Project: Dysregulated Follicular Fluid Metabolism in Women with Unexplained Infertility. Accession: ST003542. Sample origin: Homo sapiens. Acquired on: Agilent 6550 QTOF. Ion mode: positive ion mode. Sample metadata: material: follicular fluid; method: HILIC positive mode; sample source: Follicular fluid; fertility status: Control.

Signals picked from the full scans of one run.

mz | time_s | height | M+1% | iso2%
551.281 | 802 | 1.1e3 | - | -
418.075 | 807 | 6.4e3 | - | -
107.048 | 807 | 6.3e3 | - | -
308.130 | 807 | 5.9e3 | - | -
308.161 | 807 | 4.8e3 | - | -
451.219 | 807 | 3.5e3 | - | -
196.059 | 807 | 2.6e3 | - | -
386.140 | 807 | 2.2e3 | - | -
406.153 | 807 | 2.0e3 | - | -
440.245 | 807 | 2.0e3 | - | -
451.252 | 807 | 1.8e3 | - | -
454.263 | 807 | 1.7e3 | - | -
231.077 | 807 | 1.7e3 | - | -
335.095 | 807 | 1.7e3 | - | -
334.140 | 807 | 1.7e3 | - | -
401.181 | 807 | 1.7e3 | - | -
340.151 | 807 | 1.7e3 | - | -
145.097 | 807 | 1.5e3 | - | -
172.150 | 807 | 1.5e3 | - | -
275.032 | 807 | 1.5e3 | - | -
478.262 | 807 | 1.4e3 | - | -
236.109 | 807 | 1.3e3 | - | -
182.043 | 807 | 1.2e3 | - | -
469.246 | 807 | 1.2e3 | - | -
407.156 | 807 | 1.2e3 | - | -
141.035 | 807 | 1.1e3 | - | -
340.121 | 811 | 6.0e3 | - | -
439.218 | 811 | 5.6e3 | 34 | -
270.098 | 811 | 4.3e3 | - | -
202.080 | 811 | 4.0e3 | - | -
391.167 | 811 | 3.4e3 | - | -
480.244 | 811 | 2.9e3 | - | -
147.048 | 811 | 2.7e3 | - | -
114.064 | 811 | 2.2e3 | - | -
369.211 | 811 | 1.8e3 | - | -
539.282 | 811 | 1.7e3 | - | -
335.121 | 811 | 1.7e3 | - | -
202.106 | 811 | 1.7e3 | - | -
357.165 | 811 | 1.6e3 | - | -
504.244 | 811 | 1.2e3 | - | -
474.233 | 811 | 1.2e3 | - | -
410.207 | 811 | 1.1e3 | - | -
308.088 | 817 | 6.2e3 | - | -
250.080 | 817 | 2.5e3 | - | -
142.085 | 817 | 1.9e3 | - | -
448.256 | 817 | 1.7e3 | - | -
363.096 | 817 | 1.7e3 | - | -
307.082 | 817 | 1.6e3 | - | -
553.296 | 817 | 1.5e3 | - | -
361.103 | 817 | 1.2e3 | - | -
143.062 | 817 | 1.2e3 | - | -
341.189 | 817 | 1.1e3 | - | -
292.135 | 817 | 1.1e3 | - | -
310.181 | 817 | 1.1e3 | - | -
252.105 | 820 | 6.7e3 | - | -
218.100 | 820 | 6.1e3 | - | -
266.103 | 820 | 5.2e3 | - | -
400.141 | 820 | 5.2e3 | - | -
391.053 | 820 | 5.1e3 | - | -
264.051 | 820 | 3.2e3 | - | -
367.166 | 820 | 2.3e3 | - | -
407.020 | 820 | 2.3e3 | - | -
569.164 | 820 | 2.2e3 | - | -
508.275 | 820 | 2.0e3 | - | -
303.134 | 820 | 1.8e3 | - | -
324.192 | 820 | 1.6e3 | - | -
304.146 | 820 | 1.5e3 | - | -
193.052 | 820 | 1.3e3 | - | -
361.156 | 820 | 1.0e3 | - | -
248.110 | 826 | 4.6e3 | - | -
423.194 | 826 | 3.1e3 | - | -
324.157 | 826 | 2.8e3 | - | -
382.130 | 826 | 2.2e3 | - | -
257.111 | 826 | 1.6e3 | - | -
213.066 | 826 | 1.5e3 | - | -
434.209 | 826 | 1.1e3 | - | -
122.080 | 826 | 1.0e3 | - | -
279.099 | 829 | 7.6e3 | - | -
192.084 | 829 | 7.1e3 | - | -
294.114 | 829 | 5.5e3 | - | -
369.184 | 829 | 3.6e3 | - | -
546.171 | 829 | 2.8e3 | - | -
288.121 | 829 | 1.4e3 | - | -
434.239 | 829 | 1.4e3 | - | -
290.070 | 829 | 1.3e3 | - | -
175.039 | 829 | 1.1e3 | - | -
222.095 | 834 | 6.1e3 | - | -
166.084 | 834 | 6.1e3 | - | -
276.106 | 834 | 5.7e3 | - | -
170.080 | 834 | 3.8e3 | - | -
230.100 | 834 | 3.0e3 | - | -
100.081 | 834 | 2.8e3 | - | -
393.140 | 834 | 2.5e3 | - | -
278.100 | 834 | 2.2e3 | - | -
150.056 | 834 | 2.1e3 | - | -
341.098 | 834 | 1.7e3 | - | -
320.089 | 834 | 1.4e3 | - | -
188.070 | 834 | 1.3e3 | - | -
224.091 | 834 | 1.3e3 | - | -
511.283 | 834 | 1.2e3 | - | -
